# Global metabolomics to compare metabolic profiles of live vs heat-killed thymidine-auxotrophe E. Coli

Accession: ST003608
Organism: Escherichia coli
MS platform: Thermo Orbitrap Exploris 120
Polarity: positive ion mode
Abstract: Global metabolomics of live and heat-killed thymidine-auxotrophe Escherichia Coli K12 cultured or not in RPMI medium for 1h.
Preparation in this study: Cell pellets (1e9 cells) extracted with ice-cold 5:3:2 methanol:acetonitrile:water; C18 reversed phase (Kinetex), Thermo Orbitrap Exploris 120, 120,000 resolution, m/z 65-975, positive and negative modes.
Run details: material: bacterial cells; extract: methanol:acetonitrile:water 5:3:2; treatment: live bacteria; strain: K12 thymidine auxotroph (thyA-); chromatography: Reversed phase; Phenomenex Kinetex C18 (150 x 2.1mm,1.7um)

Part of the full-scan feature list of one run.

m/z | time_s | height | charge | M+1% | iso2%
99.512 | 19 | 2.0e6 | - | - | -
90.526 | 19 | 1.6e6 | - | - | -
111.021 | 19 | 1.2e6 | - | - | -
98.512 | 21 | 6.1e6 | - | - | -
90.526 | 21 | 1.7e6 | - | - | -
89.507 | 22 | 3.5e6 | 1 | 0 | -
158.961 | 22 | 1.5e6 | - | - | -
99.512 | 23 | 1.9e6 | - | - | -
110.020 | 23 | 1.5e6 | - | - | -
158.961 | 23 | 1.5e6 | - | - | -
111.020 | 23 | 1.1e6 | - | - | -
89.507 | 24 | 3.5e6 | - | - | -
98.512 | 24 | 6.0e6 | - | - | -
89.507 | 25 | 3.5e6 | - | - | -
99.512 | 25 | 1.7e6 | - | - | -
110.020 | 25 | 1.6e6 | - | - | -
158.961 | 25 | 1.5e6 | - | - | -
84.081 | 25 | 1.5e6 | - | - | -
90.526 | 26 | 1.7e6 | - | - | -
98.512 | 26 | 6.2e6 | 1 | 0 | -
113.964 | 27 | 8.1e5 | - | - | -
90.526 | 27 | 1.7e6 | - | - | -
98.512 | 28 | 6.1e6 | - | - | -
89.507 | 28 | 3.6e6 | - | - | -
89.507 | 29 | 3.2e6 | - | - | -
89.507 | 29 | 3.5e6 | - | - | -
99.512 | 29 | 1.7e6 | - | - | -
89.507 | 30 | 3.3e6 | - | - | -
111.020 | 30 | 1.1e6 | - | - | -
89.507 | 30 | 3.4e6 | - | - | -
89.507 | 31 | 3.5e6 | - | - | -
90.526 | 31 | 1.6e6 | - | - | -
89.507 | 32 | 3.4e6 | - | - | -
110.020 | 32 | 1.5e6 | - | - | -
94.045 | 32 | 1.2e6 | - | - | -
73.532 | 32 | 1.1e6 | - | - | -
99.512 | 33 | 1.8e6 | - | - | -
83.038 | 33 | 1.5e6 | - | - | -
111.020 | 33 | 1.2e6 | - | - | -
71.029 | 33 | 9.8e5 | - | - | -
82.537 | 33 | 1.2e7 | 1 | 1 | -
73.532 | 33 | 3.9e6 | - | - | -
83.536 | 33 | 1.9e6 | - | - | -
151.035 | 33 | 1.6e6 | 1 | 4 | 14
158.961 | 33 | 1.4e6 | - | - | -
94.045 | 33 | 3.7e6 | 1 | 1 | -
84.081 | 33 | 1.8e6 | - | - | -
90.526 | 33 | 1.7e6 | - | - | -
83.038 | 33 | 1.4e6 | - | - | -
94.045 | 34 | 2.8e6 | 1 | 1 | -
146.165 | 34 | 8.2e5 | 1 | 7 | -
147.113 | 34 | 6.7e6 | - | - | -
84.081 | 34 | 2.4e6 | - | - | -
171.149 | 34 | 9.0e5 | 1 | 10 | -
130.086 | 34 | 8.9e5 | - | - | -
188.176 | 34 | 1.9e7 | 1 | 0 | -
189.179 | 34 | 1.8e6 | 1 | 4 | -
169.095 | 34 | 8.1e5 | - | - | -
191.077 | 34 | 1.2e6 | - | - | -
175.119 | 35 | 9.0e5 | 1 | 7 | -
226.951 | 35 | 2.7e7 | 1 | 3 | 1
242.925 | 35 | 1.9e7 | 1 | 4 | 6
158.964 | 35 | 7.2e6 | - | - | -
446.888 | 35 | 5.8e6 | 1 | 7 | 6
378.900 | 35 | 5.8e6 | 1 | 5 | 6
362.926 | 35 | 5.5e6 | 1 | 5 | 2
430.914 | 35 | 5.3e6 | 1 | 7 | 2
498.901 | 35 | 3.8e6 | 1 | 8 | 2
514.875 | 35 | 3.8e6 | 1 | 9 | 6
310.913 | 35 | 3.5e6 | 1 | 5 | 6
582.863 | 35 | 3.3e6 | 1 | 9 | 7
566.889 | 35 | 3.1e6 | 1 | 8 | 3
650.850 | 35 | 3.1e6 | 1 | 12 | 5
718.838 | 35 | 2.8e6 | 1 | 13 | 7
294.939 | 35 | 2.6e6 | 1 | 3 | -
174.938 | 35 | 2.4e6 | - | - | -
634.876 | 35 | 2.4e6 | 1 | 10 | -
530.849 | 35 | 2.2e6 | 1 | 9 | 12
666.824 | 35 | 2.2e6 | 1 | 13 | 12
734.812 | 35 | 2.1e6 | 1 | 19 | 13
598.837 | 35 | 1.9e6 | 1 | 9 | 13
786.825 | 35 | 1.9e6 | 1 | 17 | 7
802.799 | 35 | 1.7e6 | 1 | 18 | 13
702.864 | 35 | 1.7e6 | 1 | 16 | 4
326.887 | 35 | 1.6e6 | - | - | -
770.851 | 35 | 1.4e6 | 1 | 12 | -
854.813 | 35 | 1.4e6 | 1 | 16 | 9
870.787 | 35 | 1.2e6 | 1 | 26 | 14
190.912 | 35 | 1.2e6 | - | - | -
838.839 | 35 | 9.7e5 | 1 | 14 | -
922.800 | 35 | 8.3e5 | 1 | 22 | -
90.977 | 35 | 9.9e6 | 1 | 1 | -
258.899 | 35 | 4.5e6 | 1 | 3 | 16
122.925 | 35 | 3.1e6 | - | - | -
462.862 | 35 | 2.9e6 | 1 | 7 | 11
394.874 | 35 | 2.8e6 | 1 | 6 | 13
106.951 | 35 | 1.4e6 | - | - | -
202.078 | 35 | 1.2e6 | - | - | -
750.786 | 35 | 9.5e5 | 1 | 21 | 19
682.798 | 35 | 9.3e5 | 1 | 14 | 13
478.836 | 35 | 9.2e5 | - | - | -
818.773 | 35 | 8.4e5 | 1 | 26 | 16
274.873 | 35 | 8.3e5 | - | - | -
287.244 | 36 | 4.5e6 | 1 | 14 | -
216.923 | 36 | 8.5e5 | - | - | -
180.904 | 36 | 1.3e6 | - | - | -
104.107 | 36 | 1.3e6 | - | - | -
164.930 | 36 | 1.7e6 | - | - | -
98.984 | 36 | 1.4e6 | - | - | -
118.086 | 36 | 1.1e6 | - | - | -
270.101 | 36 | 1.0e6 | 1 | 10 | 3
148.060 | 37 | 4.2e6 | 1 | 6 | 1
192.024 | 37 | 9.6e5 | 1 | 5 | -
98.984 | 37 | 3.2e6 | - | - | -
235.165 | 37 | 2.4e6 | 1 | 11 | -
324.059 | 37 | 1.4e6 | 1 | 12 | -
142.948 | 37 | 1.3e6 | - | - | -
268.085 | 38 | 1.6e6 | 1 | 10 | 4
118.086 | 38 | 1.8e7 | 1 | 5 | -
332.562 | 38 | 1.1e7 | 2 | 27 | -
664.117 | 38 | 4.9e6 | 1 | 24 | 5
233.113 | 38 | 2.8e6 | 1 | 9 | -
686.099 | 38 | 1.6e6 | 1 | 21 | 6
131.118 | 38 | 1.2e6 | - | - | -
325.043 | 38 | 8.1e5 | 1 | 13 | -
348.070 | 39 | 1.0e7 | 1 | 12 | 1
98.984 | 39 | 4.1e6 | - | - | -
370.052 | 39 | 2.1e6 | 1 | 10 | -
247.129 | 39 | 8.4e6 | 1 | 11 | -
364.065 | 39 | 1.4e6 | 1 | 8 | -
269.111 | 39 | 8.8e5 | - | - | -
308.091 | 39 | 8.9e7 | 1 | 11 | 4
275.135 | 39 | 1.3e7 | 1 | 11 | -
330.073 | 39 | 1.1e7 | 1 | 9 | 12
230.186 | 39 | 1.0e7 | 1 | 12 | -
290.135 | 39 | 8.9e6 | 1 | 12 | -
268.104 | 39 | 5.9e6 | 1 | 9 | -
251.070 | 39 | 3.9e6 | 1 | 10 | 4
346.047 | 39 | 3.2e6 | 1 | 10 | 7
98.512 | 39 | 2.7e6 | - | - | -
615.175 | 39 | 1.5e6 | 1 | 22 | -
137.046 | 39 | 1.5e6 | 1 | 6 | 13
352.055 | 39 | 1.3e6 | 1 | 12 | 9
102.128 | 39 | 1.1e6 | - | - | -
152.057 | 39 | 1.1e6 | - | - | -
637.157 | 39 | 9.2e5 | - | - | -
312.116 | 39 | 9.0e5 | 1 | 12 | -
252.109 | 39 | 8.6e5 | - | - | -
98.984 | 40 | 6.1e6 | - | - | -
202.078 | 40 | 1.2e6 | - | - | -
110.020 | 40 | 8.2e5 | - | - | -
98.984 | 40 | 4.8e6 | - | - | -
98.512 | 41 | 3.2e6 | - | - | -
89.507 | 42 | 2.1e6 | - | - | -
110.020 | 42 | 1.2e6 | - | - | -
275.135 | 43 | 1.5e6 | 1 | 11 | -
132.102 | 43 | 8.0e5 | 1 | 7 | -
98.512 | 43 | 4.7e6 | - | - | -
89.507 | 43 | 2.6e6 | - | - | -
268.104 | 43 | 9.6e5 | 1 | 12 | -
137.046 | 43 | 8.5e5 | 1 | 6 | -
90.526 | 44 | 1.6e6 | - | - | -
110.020 | 44 | 1.7e6 | - | - | -
98.512 | 44 | 5.9e6 | - | - | -
89.507 | 44 | 3.2e6 | - | - | -
99.512 | 44 | 1.2e6 | - | - | -
89.507 | 45 | 3.1e6 | - | - | -
182.985 | 45 | 9.9e5 | 1 | 7 | 23
202.078 | 45 | 9.2e5 | - | - | -
90.526 | 45 | 1.8e6 | - | - | -
172.977 | 45 | 1.4e6 | - | - | -
111.020 | 45 | 1.1e6 | - | - | -
98.512 | 46 | 5.9e6 | - | - | -
99.512 | 46 | 1.4e6 | - | - | -
141.959 | 46 | 8.5e5 | - | - | -
89.507 | 46 | 3.3e6 | - | - | -
110.020 | 46 | 1.8e6 | - | - | -
98.512 | 47 | 5.7e6 | - | - | -
89.507 | 47 | 3.2e6 | - | - | -
89.507 | 48 | 3.2e6 | - | - | -
89.507 | 49 | 2.9e6 | - | - | -
98.512 | 49 | 5.0e6 | - | - | -
98.512 | 50 | 5.3e6 | - | - | -
99.512 | 50 | 1.3e6 | - | - | -
84.081 | 50 | 8.8e5 | - | - | -
98.512 | 50 | 5.0e6 | - | - | -
110.020 | 51 | 1.5e6 | - | - | -
89.507 | 53 | 3.1e6 | - | - | -
98.512 | 54 | 5.2e6 | - | - | -
110.020 | 54 | 1.4e6 | - | - | -
84.081 | 54 | 1.0e6 | - | - | -
98.512 | 54 | 5.3e6 | - | - | -
84.081 | 55 | 1.2e6 | - | - | -
89.507 | 55 | 3.1e6 | - | - | -
99.512 | 56 | 1.2e6 | - | - | -
99.512 | 57 | 1.3e6 | - | - | -
84.081 | 57 | 1.3e6 | - | - | -
90.526 | 57 | 1.7e6 | - | - | -
89.507 | 58 | 3.2e6 | - | - | -
98.512 | 58 | 5.4e6 | - | - | -
89.507 | 59 | 3.2e6 | - | - | -
98.512 | 59 | 5.3e6 | - | - | -
89.507 | 59 | 3.2e6 | - | - | -
99.512 | 61 | 1.3e6 | - | - | -
158.961 | 61 | 8.8e5 | - | - | -
110.020 | 62 | 1.6e6 | - | - | -
158.961 | 63 | 8.6e5 | - | - | -
89.507 | 63 | 3.3e6 | - | - | -
89.507 | 63 | 3.1e6 | - | - | -
158.961 | 64 | 9.1e5 | - | - | -
89.507 | 64 | 3.1e6 | - | - | -
110.020 | 64 | 1.6e6 | - | - | -
90.526 | 64 | 1.7e6 | - | - | -
89.507 | 65 | 3.2e6 | - | - | -
89.507 | 66 | 3.3e6 | - | - | -
110.020 | 66 | 1.7e6 | - | - | -
98.512 | 66 | 5.7e6 | 1 | 0 | -
110.020 | 66 | 1.6e6 | - | - | -
90.526 | 67 | 1.7e6 | - | - | -
84.081 | 67 | 1.6e6 | - | - | -
202.078 | 67 | 8.5e5 | - | - | -
89.507 | 67 | 3.1e6 | - | - | -
99.513 | 67 | 1.1e6 | - | - | -
89.507 | 68 | 3.3e6 | - | - | -
98.512 | 68 | 5.5e6 | - | - | -
111.020 | 69 | 8.6e5 | - | - | -
99.512 | 70 | 1.2e6 | - | - | -
111.020 | 70 | 8.3e5 | - | - | -
98.512 | 71 | 5.5e6 | - | - | -
158.961 | 71 | 1.0e6 | - | - | -
89.507 | 73 | 3.2e6 | - | - | -
99.512 | 74 | 1.2e6 | - | - | -
98.512 | 75 | 5.4e6 | - | - | -
89.507 | 76 | 3.2e6 | - | - | -
99.512 | 77 | 1.1e6 | - | - | -
98.512 | 77 | 5.3e6 | 1 | 0 | 9
90.526 | 77 | 1.7e6 | - | - | -
89.507 | 77 | 3.0e6 | - | - | -
98.512 | 78 | 5.2e6 | - | - | -
158.961 | 79 | 1.1e6 | - | - | -
98.512 | 80 | 5.4e6 | - | - | -
89.507 | 81 | 3.2e6 | - | - | -
99.512 | 82 | 1.1e6 | - | - | -
98.512 | 83 | 5.2e6 | - | - | -
110.020 | 83 | 1.5e6 | - | - | -
84.081 | 83 | 1.5e6 | 1 | 4 | -
89.507 | 84 | 3.0e6 | - | - | -
98.512 | 84 | 5.3e6 | - | - | -
90.526 | 84 | 1.7e6 | - | - | -
99.512 | 84 | 1.1e6 | - | - | -
202.078 | 85 | 8.7e5 | - | - | -
98.512 | 86 | 5.2e6 | - | - | -
110.020 | 86 | 1.4e6 | - | - | -
98.512 | 87 | 5.1e6 | - | - | -
99.512 | 87 | 1.1e6 | - | - | -
89.507 | 87 | 2.8e6 | - | - | -
89.507 | 88 | 3.0e6 | - | - | -
98.512 | 90 | 4.8e6 | - | - | -
89.507 | 91 | 2.7e6 | - | - | -
90.526 | 91 | 1.5e6 | - | - | -
98.512 | 91 | 4.7e6 | - | - | -
89.507 | 91 | 2.8e6 | - | - | -
84.081 | 91 | 1.3e6 | - | - | -
89.507 | 92 | 2.7e6 | - | - | -
99.512 | 93 | 1.0e6 | - | - | -
98.512 | 93 | 4.8e6 | - | - | -
89.507 | 93 | 2.7e6 | - | - | -
90.526 | 94 | 1.4e6 | - | - | -
99.512 | 94 | 1.0e6 | - | - | -
89.507 | 94 | 2.5e6 | - | - | -
158.961 | 95 | 9.9e5 | - | - | -
99.512 | 96 | 9.8e5 | - | - | -
90.526 | 97 | 1.4e6 | - | - | -
110.020 | 98 | 1.9e6 | - | - | -
99.512 | 98 | 1.1e6 | - | - | -
89.507 | 99 | 2.7e6 | - | - | -
158.962 | 99 | 9.1e5 | - | - | -
796.634 | 99 | 1.1e6 | 3 | 107 | -
98.512 | 100 | 5.4e6 | - | - | -
810.638 | 100 | 4.3e6 | 3 | 117 | -
90.526 | 100 | 1.4e6 | - | - | -
824.641 | 101 | 1.7e6 | 3 | 118 | -
98.512 | 101 | 6.0e6 | - | - | -
89.507 | 101 | 4.0e6 | - | - | -
89.507 | 102 | 3.6e6 | - | - | -
110.020 | 103 | 3.7e6 | - | - | -
89.507 | 103 | 3.8e6 | - | - | -
291.145 | 104 | 9.7e5 | 1 | 18 | -
974.790 | 105 | 8.7e5 | - | - | -
974.690 | 105 | 8.2e5 | - | - | -
89.507 | 106 | 6.0e6 | - | - | -
202.078 | 107 | 1.2e6 | - | - | -
171.138 | 107 | 9.4e5 | - | - | -
110.522 | 107 | 8.1e5 | - | - | -
98.512 | 107 | 1.2e7 | - | - | -
110.020 | 108 | 1.1e7 | - | - | -
102.034 | 108 | 1.3e6 | - | - | -
89.507 | 108 | 7.0e6 | - | - | -
213.142 | 108 | 3.1e6 | 1 | 9 | -
141.959 | 109 | 1.3e6 | - | - | -
84.081 | 109 | 2.0e6 | 1 | 5 | -
99.512 | 109 | 1.4e6 | - | - | -
110.020 | 110 | 1.3e7 | - | - | -
89.507 | 110 | 6.9e6 | - | - | -
111.020 | 110 | 4.8e6 | - | - | -
89.507 | 110 | 6.7e6 | - | - | -
113.964 | 110 | 2.6e6 | - | - | -
182.985 | 110 | 2.6e6 | - | - | -
89.507 | 110 | 7.0e6 | - | - | -
109.023 | 111 | 1.0e6 | - | - | -
98.512 | 111 | 1.1e7 | - | - | -
99.512 | 111 | 1.2e6 | - | - | -
154.990 | 111 | 3.1e6 | 1 | 5 | -
110.020 | 111 | 1.5e7 | - | - | -
182.985 | 111 | 2.7e6 | - | - | -
98.512 | 112 | 1.1e7 | - | - | -
110.020 | 113 | 1.5e7 | 1 | 1 | -
110.522 | 113 | 1.4e6 | - | - | -
111.020 | 113 | 5.5e6 | 1 | 1 | -
185.115 | 113 | 8.9e5 | 1 | 9 | -
112.018 | 114 | 2.3e6 | - | - | -
89.507 | 114 | 5.2e6 | - | - | -
111.020 | 114 | 5.8e6 | - | - | -
112.018 | 114 | 2.3e6 | - | - | -
98.512 | 115 | 7.5e6 | - | - | -
89.507 | 115 | 5.2e6 | - | - | -
112.018 | 116 | 2.2e6 | - | - | -
274.274 | 116 | 2.1e6 | 1 | 17 | 1
110.020 | 117 | 1.1e7 | 1 | 0 | -
111.020 | 117 | 5.5e6 | - | - | -
98.512 | 117 | 4.6e6 | - | - | -
429.217 | 118 | 1.7e6 | 1 | 28 | 5
98.512 | 118 | 3.1e6 | - | - | -
295.227 | 120 | 9.4e5 | 1 | 19 | -
353.230 | 120 | 2.4e6 | 1 | 18 | 2
331.248 | 120 | 2.3e6 | 1 | 19 | 2
427.267 | 120 | 3.1e6 | 1 | 24 | 3
112.018 | 120 | 1.3e6 | - | - | -
110.020 | 121 | 4.5e6 | - | - | -
250.178 | 122 | 8.3e5 | 1 | 14 | -
213.146 | 122 | 9.3e5 | 1 | 10 | -
111.020 | 123 | 2.7e6 | - | - | -
98.512 | 123 | 1.3e6 | - | - | -
409.162 | 123 | 2.7e6 | 1 | 23 | 3
432.238 | 123 | 1.1e6 | 1 | 27 | 4
279.093 | 123 | 9.9e5 | 1 | 20 | -
387.180 | 123 | 8.4e5 | 1 | 26 | 3
353.230 | 124 | 4.3e6 | 1 | 19 | 2
331.248 | 124 | 2.5e6 | 1 | 20 | 2
295.227 | 124 | 8.9e5 | 1 | 18 | -
111.020 | 125 | 2.6e6 | - | - | -
158.154 | 126 | 9.3e6 | 1 | 10 | -
546.488 | 126 | 9.6e5 | - | - | -
452.277 | 127 | 1.0e6 | 1 | 23 | 3
111.020 | 131 | 2.6e6 | - | - | -
326.378 | 133 | 3.5e6 | 1 | 23 | 3
195.102 | 133 | 3.1e6 | 1 | 11 | -
623.304 | 133 | 9.1e5 | 1 | 32 | 7
704.523 | 134 | 3.2e6 | 1 | 41 | -
112.018 | 134 | 1.3e6 | - | - | -
726.505 | 134 | 8.0e5 | 1 | 41 | -
111.020 | 135 | 3.7e6 | - | - | -
110.020 | 136 | 2.4e6 | - | - | -
112.018 | 138 | 1.6e6 | - | - | -
226.951 | 138 | 8.7e5 | - | - | -
85.076 | 138 | 1.7e6 | - | - | -
111.020 | 139 | 4.1e6 | - | - | -
98.512 | 139 | 8.2e5 | - | - | -
306.264 | 140 | 1.5e6 | 1 | 16 | -
399.251 | 140 | 1.7e6 | 1 | 19 | 2
421.233 | 140 | 7.9e5 | 1 | 21 | -
226.951 | 141 | 1.0e6 | - | - | -
226.951 | 142 | 1.2e6 | - | - | -
146.980 | 143 | 8.2e5 | - | - | -
110.020 | 143 | 2.2e6 | - | - | -
111.020 | 145 | 4.0e6 | - | - | -
226.951 | 145 | 1.5e6 | - | - | -
102.128 | 145 | 1.1e6 | - | - | -
338.342 | 146 | 1.3e7 | 1 | 23 | 2
112.018 | 146 | 1.6e6 | - | - | -
150.128 | 146 | 1.2e6 | - | - | -
144.982 | 146 | 1.9e6 | - | - | -
102.128 | 146 | 1.1e6 | - | - | -
124.087 | 148 | 1.8e6 | - | - | -
85.076 | 148 | 1.7e6 | - | - | -
99.055 | 148 | 8.6e5 | - | - | -
226.951 | 150 | 1.5e6 | - | - | -
111.020 | 150 | 4.3e6 | - | - | -
124.087 | 151 | 1.9e6 | - | - | -
226.951 | 152 | 1.7e6 | - | - | -
216.923 | 152 | 8.5e5 | - | - | -
111.020 | 152 | 4.6e6 | - | - | -
102.128 | 152 | 1.1e6 | - | - | -
158.964 | 152 | 8.1e5 | - | - | -
112.018 | 155 | 2.0e6 | - | - | -
226.951 | 155 | 1.6e6 | 1 | 4 | -
102.128 | 155 | 1.1e6 | - | - | -
112.018 | 157 | 2.0e6 | - | - | -
111.020 | 158 | 5.3e6 | - | - | -
102.128 | 158 | 1.2e6 | - | - | -
